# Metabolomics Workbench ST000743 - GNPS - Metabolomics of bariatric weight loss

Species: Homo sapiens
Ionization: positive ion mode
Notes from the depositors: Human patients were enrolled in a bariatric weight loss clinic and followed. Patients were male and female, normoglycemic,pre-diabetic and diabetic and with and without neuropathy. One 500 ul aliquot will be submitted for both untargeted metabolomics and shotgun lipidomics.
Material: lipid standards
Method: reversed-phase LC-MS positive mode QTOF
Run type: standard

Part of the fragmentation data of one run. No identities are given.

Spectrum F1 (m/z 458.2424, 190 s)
85.100; 17
88.117; 21
113.953; 22
114.092; 15
127.970; 21
145.979; 47
153.018; 28
180.099; 25
205.997; 128
253.244; 14
315.175; 34
324.185; 464
327.291; 201
398.204; 26
398.230; 44
398.283; 32
423.312; 54
423.336; 23
440.205; 14
440.241; 138
441.228; 19
441.285; 37
441.322; 59
441.337; 49
441.397; 29
458.245; 999

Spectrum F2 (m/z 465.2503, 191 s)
59.063; 12
74.098; 17
97.028; 6
120.967; 22
180.976; 17
186.994; 11
207.035; 7
213.009; 43
301.146; 89
323.211; 11
323.227; 34
375.231; 30
383.250; 72
385.291; 6
391.213; 195
405.230; 91
405.323; 28
407.216; 9
421.021; 22
430.084; 6
430.238; 9
430.268; 17
430.282; 6
432.086; 10
447.211; 13
448.114; 10
448.247; 13
465.250; 999

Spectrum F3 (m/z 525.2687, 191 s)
213.004; 42
391.214; 183
465.247; 999
525.271; 440

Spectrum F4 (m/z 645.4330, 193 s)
301.140; 999
367.279; 109
645.433; 193

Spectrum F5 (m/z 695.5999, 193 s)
350.308; 32
351.308; 999
580.535; 130
695.597; 479

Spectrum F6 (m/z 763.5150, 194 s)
309.209; 93
327.226; 10
383.251; 45
401.255; 41
419.223; 41
475.295; 31
616.428; 15
635.494; 106
641.259; 7
653.497; 137
690.444; 32
690.474; 14
703.282; 9
727.538; 179
727.585; 6
763.513; 999

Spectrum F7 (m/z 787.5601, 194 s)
309.210; 133
383.244; 50
401.256; 40
443.266; 652
635.497; 41
653.495; 58
727.538; 289
787.554; 999

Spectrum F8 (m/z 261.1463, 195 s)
98.975; 999
99.980; 294
101.012; 67
102.967; 68
139.997; 39
140.005; 273
141.007; 145
143.111; 80
158.995; 203
159.030; 196
159.040; 70
160.006; 253
160.033; 147
160.047; 112
178.037; 89
200.029; 71
200.060; 94
201.017; 94
201.050; 275

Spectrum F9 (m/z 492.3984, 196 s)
102.128; 999
301.142; 38
363.176; 45
411.099; 46
419.239; 45
475.305; 118
492.401; 764

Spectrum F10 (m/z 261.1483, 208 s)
98.976; 999
99.980; 266
140.002; 278
141.004; 428
142.042; 112
158.997; 237
159.031; 197
160.004; 416
160.029; 198
201.004; 44
201.067; 133

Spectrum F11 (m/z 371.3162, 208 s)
57.073; 58
59.062; 576
88.114; 44
111.043; 130
129.056; 501
147.064; 166
241.194; 72
259.192; 25
259.205; 75
268.976; 317
354.350; 58
354.375; 117
355.066; 87
371.321; 999

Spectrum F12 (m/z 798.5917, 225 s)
149.023; 136
167.034; 44
261.147; 33
279.160; 74
391.284; 999
408.310; 44
798.586; 159

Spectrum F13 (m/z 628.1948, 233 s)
207.031; 47
223.063; 227
241.072; 34
266.998; 150
281.050; 169
297.082; 77
341.017; 149
355.069; 817
371.100; 999
429.088; 143
445.119; 275
593.156; 83
611.168; 61
628.191; 867

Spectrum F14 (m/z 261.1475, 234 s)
54.988; 40
88.112; 34
98.976; 999
99.979; 376
125.103; 61
140.002; 278
141.003; 250
141.041; 36
141.051; 43
149.025; 37
158.995; 299
159.033; 239
160.000; 266
160.037; 243
178.931; 32
183.005; 33
200.028; 51
200.062; 102
201.027; 94
201.063; 170
201.077; 51
202.925; 34
208.171; 61
220.110; 62
226.184; 63
242.964; 37
244.117; 94
244.179; 38

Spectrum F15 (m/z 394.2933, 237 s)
71.088; 21
88.113; 12
113.132; 15
116.144; 26
149.022; 208
150.026; 301
151.028; 332
152.032; 124
167.031; 27
168.035; 39
169.037; 51
170.042; 27
195.125; 18
262.160; 12
263.152; 15
264.156; 11
271.975; 16
280.163; 10
281.164; 59
282.166; 51
377.322; 37
394.296; 999

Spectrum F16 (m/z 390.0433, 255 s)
59.063; 118
71.087; 56
88.114; 176
102.127; 67
129.056; 287
131.058; 76
149.024; 524
150.026; 121
167.032; 128
279.159; 147
280.159; 111
311.292; 78
327.934; 80
329.946; 160
348.986; 206
349.059; 658
355.068; 207
355.249; 581
355.287; 975
372.316; 191
373.087; 127
373.194; 298
373.223; 128
373.246; 298
373.316; 999
373.339; 213

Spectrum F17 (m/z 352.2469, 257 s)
59.064; 35
74.098; 999
270.279; 55
279.095; 30
352.247; 654

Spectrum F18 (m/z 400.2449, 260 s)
59.061; 36
88.113; 999
175.014; 42
271.167; 37
311.302; 124
318.109; 49
339.969; 124
341.089; 100
365.164; 37
365.303; 104
365.342; 43
382.050; 50
382.319; 163
383.229; 88
383.272; 60
383.346; 66
383.366; 110
400.251; 922

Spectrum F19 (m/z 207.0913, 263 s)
64.979; 35
73.067; 74
91.059; 370
98.073; 171
105.032; 309
106.067; 44
107.084; 45
117.069; 47
119.021; 282
121.071; 95
124.089; 48
132.080; 49
135.097; 150
146.057; 104
148.080; 105
149.022; 289
149.096; 158
150.024; 818
150.124; 106
151.032; 900
161.059; 219
164.916; 166
165.095; 332
165.137; 55
165.960; 999
171.112; 169
189.014; 59
189.101; 414
189.117; 59
190.082; 237
190.125; 237
190.990; 60
191.000; 417
192.142; 239

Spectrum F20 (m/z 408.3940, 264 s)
71.088; 31
113.133; 35
149.023; 999
167.034; 159
261.148; 41
279.158; 121
391.284; 720
408.393; 37

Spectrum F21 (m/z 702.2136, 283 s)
207.031; 25
223.063; 109
266.999; 71
281.051; 123
297.082; 83
315.093; 28
341.018; 196
355.070; 470
371.102; 514
429.087; 388
445.119; 392
463.131; 16
503.109; 17
519.139; 34
651.144; 20
667.175; 128
685.184; 25
702.213; 999

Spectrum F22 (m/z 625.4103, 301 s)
105.070; 999
607.390; 281

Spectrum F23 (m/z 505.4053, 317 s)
59.063; 216
88.113; 8
89.062; 12
115.085; 32
115.094; 12
149.023; 39
174.123; 22
227.092; 14
227.127; 12
392.284; 57
400.956; 8
408.333; 12
445.321; 9
447.238; 9
470.357; 22
488.382; 45
505.400; 999

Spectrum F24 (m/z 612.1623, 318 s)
207.031; 98
223.063; 217
266.999; 56
281.051; 700
297.082; 463
299.063; 80
355.070; 769
371.102; 76
373.084; 63
595.137; 223
612.165; 999

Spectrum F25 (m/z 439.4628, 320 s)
59.062; 69
88.113; 999
102.124; 36
151.071; 38
169.088; 52
173.040; 76
263.043; 65
285.183; 38
286.166; 38
301.142; 101
303.170; 31
318.978; 56
319.014; 32
337.207; 33
351.174; 34
352.264; 34
352.359; 298
379.126; 48
379.140; 144
379.200; 35
379.258; 65
380.390; 39
397.287; 36
398.120; 36
398.297; 294
421.360; 96
422.420; 74
439.464; 933

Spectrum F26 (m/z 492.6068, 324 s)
102.128; 999

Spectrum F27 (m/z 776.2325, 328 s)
207.032; 12
223.063; 48
266.999; 39
281.051; 127
297.082; 53
341.018; 111
355.070; 308
371.101; 360
389.112; 26
415.036; 22
429.088; 180
445.118; 223
503.105; 140
519.138; 48
741.191; 171
776.231; 999

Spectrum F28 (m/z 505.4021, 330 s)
59.063; 325
115.085; 21
149.026; 21
174.124; 26
447.353; 16
487.432; 17
503.861; 13
505.396; 999

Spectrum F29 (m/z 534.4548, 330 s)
88.113; 551
144.116; 41
307.108; 24
363.175; 40
369.353; 20
397.047; 32
419.243; 27
430.262; 22
439.129; 74
457.129; 23
457.252; 28
457.284; 17
475.279; 46
475.313; 52
482.340; 17
517.262; 42
517.327; 71
517.352; 63
517.395; 24
534.451; 999

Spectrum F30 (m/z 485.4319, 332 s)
59.063; 320
256.263; 22
485.429; 999

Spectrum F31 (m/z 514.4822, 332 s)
88.113; 698
219.171; 31
227.095; 52
247.140; 87
328.206; 37
413.263; 231
415.372; 28
479.308; 45
497.246; 46
514.478; 999

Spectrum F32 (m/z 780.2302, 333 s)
223.059; 51
266.999; 19
268.991; 19
281.052; 41
282.050; 44
282.066; 19
283.046; 32
283.059; 62
342.027; 28
343.009; 95
356.064; 25
356.075; 77
357.062; 140
357.079; 36
358.083; 61
359.070; 97
371.084; 36
371.105; 64
372.096; 88
373.099; 170
374.103; 90
374.120; 29
375.098; 22
430.099; 63
431.079; 41
431.087; 24
447.118; 122
448.107; 64
504.123; 76
505.106; 34
507.103; 75
522.136; 26
654.523; 29
729.163; 31
745.190; 176
780.223; 999

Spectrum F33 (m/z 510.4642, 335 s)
59.063; 153
88.115; 16
104.110; 7
118.117; 5
119.025; 14
120.033; 6
124.999; 7
132.135; 5
137.096; 11
149.023; 8
182.117; 10
184.075; 32
279.163; 6
291.175; 5
329.177; 14
452.402; 21
452.432; 10
469.330; 155
475.408; 17
492.366; 27
493.374; 7
493.416; 50
510.462; 999

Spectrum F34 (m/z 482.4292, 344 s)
59.063; 221
88.120; 15
133.089; 9
169.989; 42
441.324; 34
446.413; 17
465.375; 87
465.448; 35
482.431; 999

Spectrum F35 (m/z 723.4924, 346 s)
71.061; 24
193.118; 20
333.230; 11
427.361; 29
428.389; 8
445.410; 21
540.516; 40
540.540; 23
540.562; 19
551.509; 109
608.569; 20
664.500; 42
706.470; 50
723.499; 999

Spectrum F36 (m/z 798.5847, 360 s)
149.023; 141
167.033; 47
279.157; 76
391.284; 999
408.310; 40
798.586; 191

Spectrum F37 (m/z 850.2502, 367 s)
221.083; 13
223.064; 30
266.999; 33
281.051; 86
297.083; 34
341.018; 88
355.070; 361
371.101; 303
389.112; 11
415.036; 16
429.088; 149
445.120; 196
503.105; 60
519.138; 35
577.126; 30
815.213; 180
850.249; 999

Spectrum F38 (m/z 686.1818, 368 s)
149.023; 120
167.031; 24
205.087; 17
207.032; 34
223.064; 54
266.996; 53
279.162; 116
281.050; 143
297.088; 70
341.019; 58
355.070; 374
371.098; 245
373.086; 18
391.284; 265
429.072; 20
429.091; 99
445.112; 21
445.141; 17
669.163; 31
686.182; 999

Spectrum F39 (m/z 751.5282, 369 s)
71.060; 51
565.490; 50
566.533; 484
717.593; 379
751.531; 999

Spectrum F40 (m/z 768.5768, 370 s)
88.113; 57
556.505; 200
573.424; 33
579.493; 33
579.536; 88
680.501; 314
738.612; 37
739.566; 999
740.604; 75
